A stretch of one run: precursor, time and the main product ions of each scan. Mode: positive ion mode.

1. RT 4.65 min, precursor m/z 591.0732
{"mz": [186.0658, 242.0797, 307.0318, 308.0360, 591.0764], "ab": [249, 220, 999, 96, 372]}

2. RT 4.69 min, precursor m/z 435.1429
{"mz": [166.0847, 167.0876, 180.0985, 181.1069, 186.0652, 213.0807, 214.0815, 245.0588], "ab": [911, 132, 186, 288, 292, 999, 65, 86]}

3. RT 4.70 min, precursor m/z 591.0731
{"mz": [80.9480, 184.8984, 186.0676, 218.0441, 242.0819, 243.0825, 261.1513, 286.1765, 292.8828, 307.0338, 309.0312, 328.9440, 529.3818, 591.0760], "ab": [53, 91, 181, 57, 413, 53, 41, 43, 45, 999, 57, 47, 46, 510]}

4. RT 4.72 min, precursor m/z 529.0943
{"mz": [166.0848, 180.1008, 181.1076, 186.0657, 231.0693, 242.0796, 245.0518, 307.0320, 308.0366, 465.1468, 529.0970], "ab": [213, 62, 87, 251, 125, 207, 48, 999, 122, 54, 161]}

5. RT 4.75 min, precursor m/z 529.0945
{"mz": [142.0639, 166.0845, 180.1006, 181.1086, 186.0657, 228.0992, 229.1087, 231.0707, 242.0800, 261.0821, 307.0318, 308.0363, 529.0986], "ab": [150, 397, 70, 112, 311, 69, 41, 144, 292, 129, 999, 127, 168]}

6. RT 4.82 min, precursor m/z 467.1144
{"mz": [110.0368, 166.0843, 167.0885, 180.0995, 181.1080, 213.0807, 245.0528, 403.1687, 449.2428], "ab": [45, 999, 70, 174, 307, 542, 111, 78, 52]}

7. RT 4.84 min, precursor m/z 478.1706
{"mz": [80.9482, 184.8881, 186.0656, 187.0697, 190.0912, 199.0988, 204.0718, 242.0806, 244.0942, 245.0991, 258.0733, 307.0310, 366.0467, 367.0476, 461.4314, 478.1722], "ab": [10, 9, 169, 15, 11, 16, 11, 39, 138, 11, 28, 22, 149, 19, 7, 999]}

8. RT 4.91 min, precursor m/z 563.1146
{"mz": [142.0627, 143.0673, 228.1013, 229.1081, 261.0813, 293.0497, 307.0344, 308.0382, 309.0251], "ab": [999, 95, 460, 458, 126, 86, 61, 50, 65]}

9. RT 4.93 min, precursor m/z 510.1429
{"mz": [186.0651, 231.0696, 232.0734, 308.0389, 398.0177, 510.1443], "ab": [29, 568, 48, 55, 76, 999]}

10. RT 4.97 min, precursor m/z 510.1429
{"mz": [80.9480, 101.0728, 194.0888, 196.0227, 231.0705, 242.0788, 244.0947, 255.0063, 274.2630, 299.2936, 307.0327, 308.0406, 310.9663, 398.0253, 402.2159, 493.4170, 510.1443], "ab": [78, 76, 31, 35, 747, 79, 50, 32, 32, 42, 35, 53, 38, 128, 33, 67, 999]}

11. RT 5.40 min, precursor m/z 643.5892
{"mz": [121.0145, 137.0087, 139.0237, 153.0044, 154.0050, 155.0192, 156.0200, 156.9995, 171.0145, 172.0143, 173.0122, 391.3086, 392.3099, 643.5934], "ab": [240, 449, 115, 428, 60, 410, 51, 88, 999, 214, 53, 461, 107, 639]}

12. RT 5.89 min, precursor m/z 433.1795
{"mz": [116.9751, 118.9726, 131.0012, 153.0044, 155.0215, 166.0836, 171.0154, 186.0309, 186.0666, 187.0727, 194.9982, 197.0147, 213.0033, 213.0827, 214.9846, 248.9908, 276.0668, 433.1801], "ab": [66, 52, 60, 97, 142, 102, 226, 53, 714, 62, 84, 110, 80, 121, 51, 77, 130, 999]}

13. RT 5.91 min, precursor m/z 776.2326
{"mz": [73.0460, 91.0574, 149.0449, 167.0555, 223.0641, 225.0437, 281.0521, 285.0108, 297.0827, 299.0630, 300.0643, 355.0709, 356.0708, 359.0304, 371.1030, 372.1027, 429.0899, 445.1241], "ab": [244, 309, 199, 291, 467, 695, 178, 594, 158, 999, 249, 899, 225, 443, 568, 148, 301, 201]}

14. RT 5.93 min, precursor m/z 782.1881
{"mz": [87.0448, 194.9978, 213.0102, 225.0490, 229.0031, 283.0867, 286.0142, 300.0635, 356.0718, 379.3114, 415.3548, 541.8268, 571.3541, 665.4440, 665.5715, 737.4714, 759.5311, 782.1921], "ab": [86, 79, 67, 55, 57, 53, 48, 46, 69, 108, 56, 47, 46, 81, 163, 55, 48, 999]}

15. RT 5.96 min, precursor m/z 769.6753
{"mz": [164.9857, 179.0013, 180.9806, 182.9965, 194.9958, 196.9782, 197.0111, 198.9911, 210.9932, 213.0074, 214.9862, 217.0015, 229.0025, 231.0135, 232.9979, 247.0112, 435.2854, 769.6777], "ab": [50, 96, 82, 56, 139, 83, 305, 189, 73, 332, 155, 57, 256, 44, 104, 139, 34, 999]}

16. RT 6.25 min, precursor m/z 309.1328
{"mz": [82.9452, 94.0688, 115.9604, 146.0632, 199.1482, 214.9569, 309.1325], "ab": [94, 42, 35, 58, 39, 40, 999]}

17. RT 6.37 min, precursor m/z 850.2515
{"mz": [73.0468, 91.0575, 167.0522, 223.0649, 225.0436, 281.0502, 285.0098, 299.0627, 300.0628, 355.0706, 356.0716, 357.0706, 359.0309, 371.0993, 429.0902, 445.1230, 808.0019, 808.9910], "ab": [260, 295, 248, 240, 585, 148, 520, 999, 218, 749, 222, 177, 411, 470, 185, 203, 836, 147]}

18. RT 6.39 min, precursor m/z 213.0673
{"mz": [75.0253, 89.0364, 95.0042, 96.9912, 113.0157, 127.0295, 129.0484, 130.0627, 131.0268, 132.0682, 145.0779, 146.0845, 157.0670, 163.0777, 170.0709, 172.0858, 173.0997, 195.1269], "ab": [389, 265, 376, 186, 846, 337, 394, 405, 662, 218, 999, 403, 189, 221, 222, 396, 318, 535]}

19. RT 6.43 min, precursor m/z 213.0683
{"mz": [89.0419, 90.9064, 91.0497, 111.0367, 113.0155, 129.0491, 130.0510, 131.0276, 131.0659, 132.0659, 142.9941, 145.0415, 145.0716, 146.0219, 146.0848, 173.0973, 195.1342, 213.0644], "ab": [350, 164, 150, 222, 999, 191, 178, 326, 273, 175, 245, 306, 339, 148, 571, 354, 434, 457]}

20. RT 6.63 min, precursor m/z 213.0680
{"mz": [75.0259, 85.8919, 88.0766, 89.0437, 113.0164, 127.0292, 129.0480, 131.0581, 132.0639, 145.0636, 145.0799, 146.0848, 156.0840, 172.0835, 173.0922, 195.1294, 197.1109, 198.0940], "ab": [339, 154, 139, 276, 444, 124, 999, 295, 340, 227, 336, 277, 130, 271, 739, 170, 301, 219]}

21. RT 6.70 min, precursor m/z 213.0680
{"mz": [75.0270, 90.9021, 92.0477, 95.0083, 96.0070, 111.0372, 113.0157, 116.0485, 129.0477, 130.9266, 132.0713, 145.0422, 145.0798, 146.0864, 158.0980, 173.0947, 195.1327, 211.0990], "ab": [273, 152, 136, 225, 181, 214, 956, 157, 999, 140, 404, 311, 339, 434, 148, 669, 166, 243]}

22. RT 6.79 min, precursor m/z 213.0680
{"mz": [75.0257, 89.0411, 111.0383, 113.0166, 124.9845, 129.0479, 131.0598, 132.0698, 145.0439, 145.0745, 146.0842, 157.0675, 158.0823, 172.0884, 173.0934, 179.0988, 195.1350, 198.0867], "ab": [256, 130, 173, 416, 138, 999, 230, 238, 268, 241, 707, 169, 133, 217, 529, 128, 152, 130]}

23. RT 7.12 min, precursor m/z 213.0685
{"mz": [75.0262, 95.0059, 111.0343, 113.0119, 129.0471, 130.0480, 131.0294, 131.0609, 132.0676, 145.0745, 146.0846, 156.0519, 171.0911, 173.0959, 177.0828, 197.0780, 198.0811, 201.0825], "ab": [448, 500, 124, 320, 999, 228, 117, 238, 207, 281, 133, 277, 122, 805, 105, 124, 181, 129]}

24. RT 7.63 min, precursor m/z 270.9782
{"mz": [91.0552, 93.0729, 107.0615, 119.0614, 121.0774, 135.0039, 143.0842, 145.9964, 148.0845, 155.0854, 156.0692, 162.1071, 189.1119, 197.1004, 230.1376], "ab": [42, 48, 42, 47, 58, 999, 47, 51, 61, 42, 63, 97, 117, 45, 182]}

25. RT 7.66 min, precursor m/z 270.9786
{"mz": [80.0440, 81.0752, 107.0628, 108.0554, 124.0859, 125.0235, 135.0026, 136.0089, 143.0638, 148.0864, 165.0601, 172.0850, 189.0376, 189.1127, 225.1107, 229.1453, 230.1404], "ab": [80, 55, 57, 49, 58, 49, 999, 91, 45, 199, 50, 48, 43, 119, 124, 71, 304]}

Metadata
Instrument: maXis
Method: LC-MS/MS, qTOF maXis II HD
Run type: standard
Material: pesticide standard mix 2
Title: Pesticide standards on the qTOF Maxis II HD in positive and negative ionisation mode. Collected for the EU project 3D-Plant2Cells
